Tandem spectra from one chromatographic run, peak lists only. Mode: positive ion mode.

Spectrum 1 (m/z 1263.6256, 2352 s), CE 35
strong (>30%): 633.3165 632.2980
medium (5-30%): 501.1572 614.2462
weak (<5%): 1246.4023 502.3033 483.1019 484.2111 596.2686 615.2932

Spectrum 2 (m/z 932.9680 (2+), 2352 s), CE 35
strong (>30%): 1792.0359 1807.6116 758.5011
medium (5-30%): 1042.4290 914.7479 641.6302 1070.1003 668.4357 916.7396 756.7897 1201.5085 996.7429 1001.4446 1849.0525 915.6352 1824.3766 1103.8976 804.7289 918.6616 786.5545 670.5900 994.6412

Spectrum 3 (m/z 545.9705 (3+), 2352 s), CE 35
strong (>30%): 635.6142 685.2109 579.0762 741.8438
medium (5-30%): 522.0634 636.4995 480.3157 686.1021 414.1666 339.1892 367.2251 527.1326 268.1195
weak (<5%): 494.9007 577.4868 676.4985 580.0078

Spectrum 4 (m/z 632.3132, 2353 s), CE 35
strong (>30%): 483.1395 614.2862 501.2249 372.2502 259.1285 596.2741
medium (5-30%): 354.2142 390.1616 225.1070 243.0624 568.0104 241.1318 465.0985 261.1227 586.3169
weak (<5%): 455.1913 578.2838 197.0546

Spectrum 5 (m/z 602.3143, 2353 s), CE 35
strong (>30%): 471.2380
medium (5-30%): 585.2802 358.1310 443.2335 584.3231
weak (<5%): 454.1524 244.0413 359.2003 567.2243

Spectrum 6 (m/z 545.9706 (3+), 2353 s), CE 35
strong (>30%): 635.5945 685.1690 579.0873 741.7318
medium (5-30%): 521.8373 414.1945 480.2654 339.2331 522.4586 367.1965
weak (<5%): 268.0122 627.1418 494.8379 577.2186 527.4473 676.6360

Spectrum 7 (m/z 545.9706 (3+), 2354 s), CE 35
strong (>30%): 635.6483 685.2021 579.1040 741.7167
medium (5-30%): 521.8960 636.5554 686.0579 522.4973 480.3113 414.1684 339.2352 367.1693 268.0262 527.3736
weak (<5%): 742.5186 577.2641 579.9318 570.5204

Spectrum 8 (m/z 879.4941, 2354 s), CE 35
strong (>30%): 564.3792 546.4796
medium (5-30%): 774.4541 549.5173 536.4410 654.5162 451.2156
weak (<5%): 861.5485 434.2952 339.3098

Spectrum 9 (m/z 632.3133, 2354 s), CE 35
strong (>30%): 483.2681 614.2416 501.2765 596.1906 372.2420 259.0966 354.1832
medium (5-30%): 390.2435 241.1458 465.0783 568.0117 243.1678 482.6646 261.0587 225.0495 586.3787 455.1328 578.2634
weak (<5%): 473.1903 326.0375

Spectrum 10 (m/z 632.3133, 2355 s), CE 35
strong (>30%): 483.1620 614.2538 615.2716 501.1847 484.2293 502.2805 259.0887 372.1809 596.2259 597.2341
medium (5-30%): 354.1048 390.1587 373.3034 241.1494 243.1210 355.2336 260.1698 225.0167 465.1342 261.1235 391.2747 466.2020

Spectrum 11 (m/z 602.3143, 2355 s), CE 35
strong (>30%): 471.2231
medium (5-30%): 585.3926 584.3077 443.2188 358.1497
weak (<5%): 244.0543 567.1738 454.3093

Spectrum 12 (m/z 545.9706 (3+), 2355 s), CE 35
strong (>30%): 635.6506 685.1220 578.9209
medium (5-30%): 741.7421 522.0569 414.1469 579.5420 480.3792 367.2126 527.2200 268.0389 339.3497
weak (<5%): 626.9870 452.4598 676.6220 577.3229

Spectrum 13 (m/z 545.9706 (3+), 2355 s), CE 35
strong (>30%): 635.7322 685.2063 579.1118
medium (5-30%): 741.7576 522.0828 414.1191 686.0598 480.2840 367.2533 339.1049
weak (<5%): 742.5473 268.0020 527.2441 570.5761 580.0333 577.4028

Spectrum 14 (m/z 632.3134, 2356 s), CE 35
strong (>30%): 483.1685 614.2322 501.3120 615.2717 484.2344 259.0774 502.2673 372.1481 596.2661
medium (5-30%): 597.2701 354.1312 373.2234 241.0707 390.2266 243.0718 355.2357 260.1207 225.0537 391.3062 465.0541 466.1879 568.1121

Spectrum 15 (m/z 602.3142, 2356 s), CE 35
strong (>30%): 471.2283
medium (5-30%): 585.3054 443.3060 358.1711 584.3060 244.1371
weak (<5%): 454.2584

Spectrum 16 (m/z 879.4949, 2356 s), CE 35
strong (>30%): 564.3485 546.4243
medium (5-30%): 774.5080 536.3830 549.4114 451.2620 654.4816 861.4836
weak (<5%): 434.2722

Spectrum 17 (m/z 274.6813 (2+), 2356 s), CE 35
strong (>30%): 322.2364 435.3756 227.0717
medium (5-30%): 199.1214 383.3430 436.4435
weak (<5%): 166.0927 323.2680

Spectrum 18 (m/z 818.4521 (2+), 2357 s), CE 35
strong (>30%): 1042.6354 644.5399 809.9518 1156.6455 801.2525 752.7225 1043.7124
medium (5-30%): 1269.6987 992.5429 1157.7295 684.9866 1025.6609 1139.6487 577.4125 627.4932 993.6213 480.3678 761.6644 1252.8521 1270.7739 743.7462 594.4011

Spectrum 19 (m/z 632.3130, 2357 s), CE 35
strong (>30%): 614.2579 483.1591 501.2487 596.2072 372.1814 615.3640 259.0673
medium (5-30%): 484.1261 354.1074 502.2413 390.1401 597.3584 241.0685 243.0759 261.1500 225.1047 568.0227 465.1098 355.2150 373.2916 260.1540 578.2364

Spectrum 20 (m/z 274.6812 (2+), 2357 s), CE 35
strong (>30%): 322.2341 435.3500 227.0459
medium (5-30%): 199.0444 383.3653 436.4535 323.2874 166.0404
weak (<5%): 86.0340 401.3127

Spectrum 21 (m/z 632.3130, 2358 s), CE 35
strong (>30%): 616.2973 503.3406 485.2448 598.3406 484.2639 502.2028
medium (5-30%): 521.2704 452.3119 483.3167 373.2450 259.1502 453.2828 520.3865 615.4832 374.2682 339.1970 260.0908 261.0972 597.6702 372.1837 501.3173 293.1653

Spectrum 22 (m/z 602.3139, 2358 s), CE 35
strong (>30%): 471.2121
medium (5-30%): 585.2979 472.2632 584.3422 443.2360 358.1128
weak (<5%): 586.3514 454.1975 244.0709 359.2225 567.3661

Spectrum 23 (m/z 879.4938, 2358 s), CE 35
strong (>30%): 564.3535 546.3958
medium (5-30%): 774.5497 549.5200 654.5113 536.3848 451.2990 861.4345

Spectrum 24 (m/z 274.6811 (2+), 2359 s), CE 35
strong (>30%): 322.3087 435.3563
medium (5-30%): 227.0136 199.1388 383.4457 323.3218 436.3827 86.0297
weak (<5%): 401.4182 166.0921

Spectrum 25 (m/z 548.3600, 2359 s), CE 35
strong (>30%): 401.3490 383.3246 513.3867
medium (5-30%): 305.1849 531.4107 366.2975 322.2223 226.9644 530.6115
weak (<5%): 355.3599 253.2169 365.3094 514.4312 418.2874

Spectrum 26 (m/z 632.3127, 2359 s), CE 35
strong (>30%): 616.3088 485.2364 503.2230 452.2914 598.2175 484.1453 520.4384 502.2191 259.0724
medium (5-30%): 339.3002 521.3201 293.1471 292.1418 453.3891 373.1793 483.2587 242.2083 310.1089 243.0552 615.3920 261.1585 260.0966

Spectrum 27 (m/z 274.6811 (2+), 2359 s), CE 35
strong (>30%): 322.2494 435.3648 226.9980
medium (5-30%): 199.0938 436.4459 323.2471 383.3535
weak (<5%): 85.9864 200.1039 228.1157 166.0413

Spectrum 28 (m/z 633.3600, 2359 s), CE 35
strong (>30%): 483.1461 614.2993 501.2125 615.2572 484.1594 502.1995 372.1390 259.1565 596.2436
medium (5-30%): 597.2180 354.0964 390.1353 452.3766 520.3995 373.2254 241.0735 224.9729 355.2240 465.1112 339.3052 243.0943 261.1547

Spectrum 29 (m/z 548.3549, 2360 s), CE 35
strong (>30%): 401.3170 383.3459 513.4293
medium (5-30%): 305.2093 531.4848 366.2777 322.1633 530.4023 227.0725
weak (<5%): 365.4301 418.3396 199.1096 355.3098

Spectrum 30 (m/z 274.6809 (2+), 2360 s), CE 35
strong (>30%): 322.2483 435.3610 227.0229
medium (5-30%): 436.4296 199.0753 323.2428 383.3399 165.9915
weak (<5%): 86.0084 228.1488

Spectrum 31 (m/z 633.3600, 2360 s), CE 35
strong (>30%): 483.1824 614.2643 501.2104 615.2726 596.1979 484.2590 259.0816 372.1782
medium (5-30%): 502.2625 354.1690 452.3270 597.3251 520.4216 390.1977 241.1509 339.3466 373.2568 225.0784 243.0927 261.1405 292.1660 568.0845

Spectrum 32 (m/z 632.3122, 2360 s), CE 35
strong (>30%): 452.2985 615.2470 484.2256 520.2983 502.2764 339.2356 616.3023 292.1588 310.1245 483.2982 597.1990 503.2964
medium (5-30%): 293.1182 485.2742 242.1105 521.2823 501.2101 453.4138 373.2166 598.3271 355.1375 259.1812

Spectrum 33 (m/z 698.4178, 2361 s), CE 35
strong (>30%): 611.4774 593.4534
medium (5-30%): 680.5606 565.4663 324.1224 358.3229 648.6649
weak (<5%): 352.2353 253.0000 437.1791 409.1173 245.1833 663.5345

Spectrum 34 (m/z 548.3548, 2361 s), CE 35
strong (>30%): 401.3364 383.3179
medium (5-30%): 513.4427 305.3024 531.4146 366.3246 530.5552
weak (<5%): 227.1254 322.3297 384.2851 355.3028 253.2415 514.5502 402.3730

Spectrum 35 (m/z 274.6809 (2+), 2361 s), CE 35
strong (>30%): 322.2331 435.3614 227.0276
medium (5-30%): 436.3978 199.0632 323.2948 383.4399 85.9682
weak (<5%): 200.1523 401.3634 166.0538 228.0924

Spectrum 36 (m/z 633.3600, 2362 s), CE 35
strong (>30%): 614.2493 483.1611 501.2352 615.2615 484.2716 502.2775 259.0970 596.2245 372.1680 520.3061 452.2914
medium (5-30%): 354.1028 597.2447 390.2549 339.2787 373.2702 243.1425 241.1125 292.1638 310.2381 568.1510 260.1416

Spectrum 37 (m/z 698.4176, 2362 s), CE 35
strong (>30%): 611.4542 593.4764 680.5251
medium (5-30%): 565.5443 358.1547 324.1075 648.6403 437.0712
weak (<5%): 253.2144 245.1084 636.5872 352.1551 663.6093 408.8906

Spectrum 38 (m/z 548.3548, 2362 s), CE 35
strong (>30%): 401.3198 383.3521 305.1575
medium (5-30%): 513.3903 402.3654 531.3770 514.4227 366.2717 384.3810 532.4506 306.2070 226.9985
weak (<5%): 322.2612 530.4461 355.3829 253.1956

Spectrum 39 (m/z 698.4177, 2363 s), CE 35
strong (>30%): 611.4835 593.4542
medium (5-30%): 680.4821 565.5001 358.2266 648.6873 409.0578 324.1319
weak (<5%): 437.1587 352.2914 253.1803 245.2967 474.4907

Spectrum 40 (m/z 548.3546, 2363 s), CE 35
strong (>30%): 401.3756 383.3420 513.3755 305.1694
medium (5-30%): 402.3820 531.4164 366.2899 514.4509 384.3296 306.2717 322.3034 530.6724 227.0402
weak (<5%): 532.4046 355.3998 262.1879

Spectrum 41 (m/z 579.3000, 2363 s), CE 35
strong (>30%): 407.2513 534.8915 520.2369 488.8939
medium (5-30%): 566.8362 557.5388 292.0900 525.4828 528.9183 496.9319 562.2711 480.3247 509.6511 567.7680 510.4935 226.0318 460.3268 570.7371 474.9265 497.8931 558.1863
weak (<5%): 390.3543

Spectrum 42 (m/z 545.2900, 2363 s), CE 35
strong (>30%): 414.1480
medium (5-30%): 386.2886 527.3716 330.3096
weak (<5%): 397.1947 528.4085 301.1594 510.3853 526.4419

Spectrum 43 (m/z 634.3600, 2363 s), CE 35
strong (>30%): 452.2953 520.2939 339.2456 292.2381 616.2740 310.1571 453.2980 293.1837 521.3121 615.3248 242.0957
medium (5-30%): 503.2891 484.1767 502.3030 340.2924 423.2298 485.1390 424.3243 470.3152 324.1988 435.3520 617.2960

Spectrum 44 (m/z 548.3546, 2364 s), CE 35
strong (>30%): 401.3342 383.3253 305.2114
medium (5-30%): 513.3630 402.3763 531.4315 366.3300 514.4645 384.3227 532.4042
weak (<5%): 322.3222 306.2560 227.1870 355.3972 530.4370 418.3088 262.1904 349.3610

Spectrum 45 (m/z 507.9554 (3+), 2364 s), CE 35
strong (>30%): 628.1235 578.6041 684.7253 522.0430
medium (5-30%): 464.9939 339.1709 268.0558 480.3941 367.1814
weak (<5%): 489.4038 456.7236 513.2739

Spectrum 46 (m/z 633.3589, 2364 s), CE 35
strong (>30%): 452.3073 520.3270 339.2413 292.2131 293.2044 310.1669 615.3231 616.3156 242.0380 521.4371
medium (5-30%): 453.3461 502.2710 484.2003 503.3708 424.3647 340.2671 423.3159 435.2572 597.2378 470.3888 324.3017 485.2074

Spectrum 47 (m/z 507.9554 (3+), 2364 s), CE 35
strong (>30%): 628.1946 578.4308 684.7411 522.0523 579.0630
medium (5-30%): 480.3027 629.0352 464.8176 268.0343 339.2835 367.2317 685.5924
weak (<5%): 456.9834 465.4963 239.8932 522.9671 489.3275

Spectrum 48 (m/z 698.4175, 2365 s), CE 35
strong (>30%): 611.4621 593.4783 612.4919 680.4883
medium (5-30%): 594.5655 681.4616 565.4211 324.1241 352.0820 358.2147
weak (<5%): 409.2086 437.1312 636.6600 253.2123 663.4637

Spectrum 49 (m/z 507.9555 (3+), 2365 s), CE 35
strong (>30%): 628.1166 578.5709 684.6835 522.0479
medium (5-30%): 464.8625 480.3521 268.1147 339.1888 489.2381 367.3082
weak (<5%): 513.1940 465.4783

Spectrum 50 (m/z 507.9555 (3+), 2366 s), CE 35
strong (>30%): 627.9628 578.4372 628.6439 579.0812 522.0596 684.4940 685.1631
medium (5-30%): 465.0298 480.2806 339.2139 367.2076 268.0228 456.7492 523.0264 489.1107
weak (<5%): 239.9558 452.4460

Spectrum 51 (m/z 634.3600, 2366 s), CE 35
strong (>30%): 452.3248 520.3171 339.2151 292.1723 310.0981 293.1405 521.3542 616.3240 453.2896
medium (5-30%): 241.9872 615.3764 424.2441 423.2512 435.2978 340.2390 470.3360 502.3257 503.2983 324.2262 484.1895 617.3214 211.0363

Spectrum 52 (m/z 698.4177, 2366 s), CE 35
strong (>30%): 611.4898 593.4784 612.4879 680.5137
medium (5-30%): 594.5817 681.4766 358.2649 565.5577 437.1750 324.0715 409.2447 253.0700
weak (<5%): 245.1330 474.4574 352.2972 566.5334 296.2043 457.3809 636.6487

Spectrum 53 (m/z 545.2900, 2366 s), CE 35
strong (>30%): 414.1037
medium (5-30%): 386.1750 527.3317 528.3603 301.1435
weak (<5%): 397.2833 510.3546

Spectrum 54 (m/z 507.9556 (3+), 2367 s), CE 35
strong (>30%): 628.1556 578.5821 684.6763 522.0123
medium (5-30%): 465.0671 339.1542 480.3332 268.1566 367.1570 456.7498
weak (<5%): 489.2340

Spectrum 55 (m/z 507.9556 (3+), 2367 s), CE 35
strong (>30%): 628.1935 578.6130 684.7203
medium (5-30%): 521.8969 465.0182 522.5745 629.0301 339.2029 268.0140 480.3587 367.2015 579.5964
weak (<5%): 489.3087 685.6191 456.9116 928.5517

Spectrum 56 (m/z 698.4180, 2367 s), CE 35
strong (>30%): 611.4918 593.4904 612.5288
medium (5-30%): 680.5212 594.4749 681.5253 565.4947 358.2323 253.1873 437.0665 324.1776 409.0945
weak (<5%): 566.4818 352.1392 636.5468 245.1108

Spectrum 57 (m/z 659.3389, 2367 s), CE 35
strong (>30%): 489.2598
medium (5-30%): 245.1450 415.1387 387.3024

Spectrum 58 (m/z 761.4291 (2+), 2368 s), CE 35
strong (>30%): 928.6050 1042.6714 630.3363 929.5842
medium (5-30%): 1043.6702 1155.6887 628.0674 752.8027 530.4258 612.2021 577.4042 992.5102 743.3030 1025.7180 483.2166 372.2274 501.3002 1156.8491 1254.8690 464.1662 480.4329 594.3104

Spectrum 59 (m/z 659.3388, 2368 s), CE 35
strong (>30%): 489.2332
medium (5-30%): 245.1880 415.2293
weak (<5%): 387.2845

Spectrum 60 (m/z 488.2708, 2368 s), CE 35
strong (>30%): 339.1403 470.1640 452.2167 357.1526
medium (5-30%): 453.2442 424.0218 311.0378 471.2077 244.0636 435.1915 245.2702
weak (<5%): 407.2522

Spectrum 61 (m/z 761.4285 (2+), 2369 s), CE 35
strong (>30%): 928.5994 1042.6350 630.2014 929.6650
medium (5-30%): 530.4028 1155.7653 612.1937 743.2984 1043.6458 628.1276 752.8089 992.4660 578.4932 483.3455 1025.6587 577.3110 480.3847 372.2017 464.1194 1156.8020 501.2152 594.3666

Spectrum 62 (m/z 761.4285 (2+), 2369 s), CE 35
strong (>30%): 928.6060 1042.6260 929.6281 630.2689 1043.6541 1155.7393 612.1620
medium (5-30%): 752.7809 530.5101 743.4099 483.2270 577.3724 372.2524 992.4240 627.9422 578.4106 1025.6464 1156.7805 628.6535 501.3015 993.4164 464.2556

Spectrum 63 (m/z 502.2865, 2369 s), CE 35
strong (>30%): 353.1045 484.1611 466.1595
medium (5-30%): 371.1289 245.1993 258.0132 438.0145 325.0454
weak (<5%): 240.0054

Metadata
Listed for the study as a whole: food metagenome, blank sample
MS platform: LTQ-FT (Thermo Fisher Scientific)
This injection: food: Cheeses (processed); organism: food metagenome
Title: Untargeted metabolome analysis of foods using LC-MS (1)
